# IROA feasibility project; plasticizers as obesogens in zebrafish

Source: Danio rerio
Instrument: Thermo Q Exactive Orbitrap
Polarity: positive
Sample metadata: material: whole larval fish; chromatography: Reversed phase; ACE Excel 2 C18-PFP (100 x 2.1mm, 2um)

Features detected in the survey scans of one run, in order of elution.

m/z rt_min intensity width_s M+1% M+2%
221.112 0.85 7.3e4 2 - -
146.520 0.85 5.9e4 2 - -
325.113 0.85 3.1e5 3 15 -
134.027 0.85 7.6e4 2 - -
264.076 0.85 7.3e4 3 37 -
200.044 0.85 1.0e5 2 - -
257.074 0.85 7.8e4 1 - -
129.102 0.85 7.3e4 2 - -
109.029 0.85 6.4e4 3 - -
112.050 0.85 6.1e4 3 - -
360.149 0.85 6.1e4 2 - -
589.126 0.85 5.7e4 4 - -
274.061 0.85 4.7e4 3 28 -
644.237 0.85 4.7e4 2 - -
199.063 0.86 2.1e5 2 - -
248.124 0.86 1.1e5 2 - -
83.022 0.86 8.9e4 3 - -
221.045 0.86 8.7e4 1 - -
129.066 0.86 8.7e4 3 - -
211.552 0.86 5.7e4 3 - -
196.081 0.86 5.2e4 1 - -
482.185 0.86 5.1e4 2 - -
161.092 0.87 2.6e5 3 8 -
204.087 0.87 1.6e5 3 - -
112.062 0.87 4.3e4 2 - -
271.137 0.87 2.4e5 4 - -
245.061 0.87 6.6e4 2 - -
123.044 0.87 5.5e4 50 - -
79.520 0.88 1.2e5 2 - -
252.174 0.88 7.8e4 3 - -
608.090 0.88 6.6e4 3 - -
186.076 0.88 4.3e4 4 - -
106.086 0.88 1.0e5 2 - -
118.984 0.88 5.3e4 3 - -
117.102 0.88 2.0e5 3 - -
157.077 0.88 1.5e5 3 - -
235.091 0.88 1.4e5 3 - -
88.076 0.88 1.4e5 4 - -
87.078 0.88 1.3e5 2 - -
97.534 0.88 5.1e4 4 - -
93.074 0.88 4.6e4 2 - -
266.164 0.89 3.6e5 2 7 -
276.118 0.89 2.1e5 2 - -
288.147 0.89 1.6e5 3 - -
144.066 0.89 8.7e4 3 - -
419.216 0.89 7.7e4 2 - -
202.597 0.89 4.3e4 1 - -
416.197 0.89 2.8e5 2 16 -
170.032 0.89 2.5e5 4 - -
72.055 0.89 1.9e5 2 - -
216.029 0.89 1.6e5 2 - -
136.092 0.89 1.5e5 2 - -
547.266 0.89 6.2e4 1 - -
114.971 0.89 5.7e4 67 - -
102.013 0.89 5.1e4 11 - -
232.001 0.89 4.2e4 2 - -
175.107 0.89 4.2e4 2 - -
214.051 0.89 2.8e5 3 - -
173.042 0.90 1.1e5 2 - -
119.001 0.90 8.7e4 17 - -
102.518 0.90 4.7e4 3 - -
169.013 0.90 1.1e5 3 - -
88.525 0.90 7.9e4 12 - -
183.032 0.90 5.1e4 4 - -
160.096 0.90 4.8e4 3 - -
240.071 0.90 4.8e4 2 - -
176.041 0.90 4.7e4 2 - -
100.076 0.90 4.3e4 3 - -
205.081 0.90 2.1e5 3 - -
187.024 0.90 8.3e4 3 - -
187.071 0.90 6.8e4 2 - -
214.552 0.90 6.2e4 2 - -
173.092 0.90 5.6e4 2 - -
82.537 0.91 1.8e5 24 - -
245.135 0.91 4.2e4 1 - -
139.964 0.91 1.6e5 310 - -
191.102 0.91 1.3e5 3 - -
262.102 0.91 7.8e4 2 - -
90.020 0.91 6.8e4 55 - -
189.061 0.91 4.7e4 2 - -
130.086 0.91 4.2e4 3 - -
104.070 0.92 2.5e5 2 4 -
196.072 0.92 1.9e5 6 - -
353.090 0.92 1.2e5 5 34 -
90.091 0.92 1.1e5 3 - -
179.004 0.92 9.9e4 2 - -
267.117 0.92 6.9e4 1 - -
152.584 0.92 6.2e4 2 - -
119.081 0.92 4.3e4 10 - -
117.085 0.92 1.9e5 2 - -
82.026 0.92 1.6e5 19 - -
79.520 0.92 8.4e4 10 - -
249.107 0.92 6.3e4 2 - -
253.127 0.92 5.3e4 2 - -
152.022 0.92 4.9e4 3 - -
184.094 0.93 3.0e5 3 7 -
184.072 0.93 9.4e4 3 - -
268.112 0.93 4.5e4 2 - -
157.021 0.94 7.4e4 2 - -
200.068 0.94 5.5e4 3 - -
210.061 0.94 2.2e5 2 8 -
215.015 0.94 1.2e5 2 7 -
123.594 0.94 1.2e5 3 - -
127.072 0.94 7.8e4 2 - -
171.027 0.94 6.7e4 2 - -
166.026 0.95 1.8e5 2 13 -
154.518 0.95 5.8e4 2 - -
317.080 0.96 1.9e5 3 14 -
127.050 0.96 8.2e4 3 - -
219.098 0.96 9.3e4 3 - -
113.038 0.96 8.9e4 3 - -
136.543 0.96 6.0e4 2 - -
166.102 0.97 5.4e4 3 - -
214.081 0.97 4.9e4 3 - -
160.037 0.97 2.6e5 3 7 -
176.011 0.97 7.6e4 3 - -
204.097 0.97 5.0e4 2 - -
104.034 0.97 4.5e4 9 - -
282.117 0.98 2.1e5 2 9 -
181.049 0.98 6.5e4 2 - -
124.076 0.99 6.8e4 3 - -
188.175 1.00 4.3e4 17 - -
83.022 1.00 2.3e5 8 - -
176.972 1.00 1.6e5 62 - -
120.065 1.00 8.1e4 3 - -
120.077 1.00 5.9e4 10 - -
324.059 1.00 1.1e5 3 12 -
249.108 1.00 1.0e5 2 9 -
185.030 1.00 5.3e4 2 - -
166.084 1.01 9.8e4 2 - -
175.107 1.02 1.2e5 3 - -
126.027 1.02 5.3e4 3 - -
276.118 1.02 5.1e4 2 - -
104.045 1.02 4.4e4 11 - -
129.102 1.04 1.6e5 2 - -
147.112 1.04 1.4e5 2 - -
117.102 1.04 1.0e5 2 - -
137.023 1.04 9.7e4 3 - -
190.986 1.04 2.4e5 2 6 -
154.002 1.04 2.0e5 2 9 -
208.996 1.04 1.1e5 2 - -
306.997 1.04 6.8e4 2 - -
121.072 1.04 6.7e4 6 - -
107.505 1.04 5.9e4 2 - -
189.123 1.04 5.6e4 3 - -
140.005 1.04 5.4e4 2 - -
114.007 1.04 4.7e4 2 - -
117.012 1.04 4.6e4 2 - -
232.012 1.04 4.2e4 2 - -
229.974 1.05 1.9e5 2 - -
218.981 1.05 1.9e5 2 - -
214.002 1.05 1.1e5 3 - -
135.029 1.05 1.0e5 2 - -
152.055 1.05 1.0e5 2 - -
178.992 1.05 6.2e4 3 - -
126.017 1.05 5.8e4 2 - -
172.976 1.05 1.2e5 3 - -
148.060 1.06 1.6e5 2 - -
199.062 1.06 7.1e4 3 15 -
106.050 1.06 5.1e4 3 - -
295.095 1.06 1.4e5 2 11 -
216.072 1.06 9.9e4 2 - -
193.989 1.06 8.5e4 67 - -
282.038 1.06 5.6e4 2 - -
231.098 1.06 4.4e4 2 - -
180.076 1.07 2.2e5 2 6 -
89.023 1.07 1.8e5 1 - -
189.023 1.07 1.7e5 2 13 -
152.082 1.07 1.7e5 2 - -
417.149 1.07 7.2e4 2 - -
82.052 1.07 6.2e4 2 - -
175.071 1.07 4.8e4 2 - -
156.076 1.07 2.2e5 2 - -
108.536 1.07 9.0e4 3 - -
95.060 1.07 4.8e4 2 - -
173.164 1.08 2.0e5 3 13 -
236.043 1.08 7.4e4 3 - -
155.034 1.08 5.8e4 3 - -
289.022 1.08 3.3e5 3 12 -
169.049 1.08 2.6e5 2 9 -
171.025 1.08 2.0e5 3 14 -
136.526 1.08 1.4e5 3 - -
140.023 1.08 1.1e5 3 - -
303.986 1.08 7.4e4 3 - -
162.533 1.08 6.4e4 2 - -
285.009 1.08 5.1e4 3 - -
80.050 1.08 4.7e4 3 - -
233.049 1.08 2.5e5 2 19 -
326.074 1.08 2.0e5 2 34 -
232.030 1.08 1.2e5 2 18 -
222.096 1.08 9.7e4 3 - -
173.044 1.08 7.3e4 2 - -
244.557 1.08 7.0e4 2 - -
152.547 1.08 6.8e4 2 16 -
127.039 1.08 6.3e4 5 - -
149.028 1.08 5.8e4 3 - -
143.542 1.08 5.6e4 3 - -
185.064 1.08 4.3e4 3 - -
307.032 1.08 4.2e4 3 - -
126.066 1.09 1.8e5 2 - -
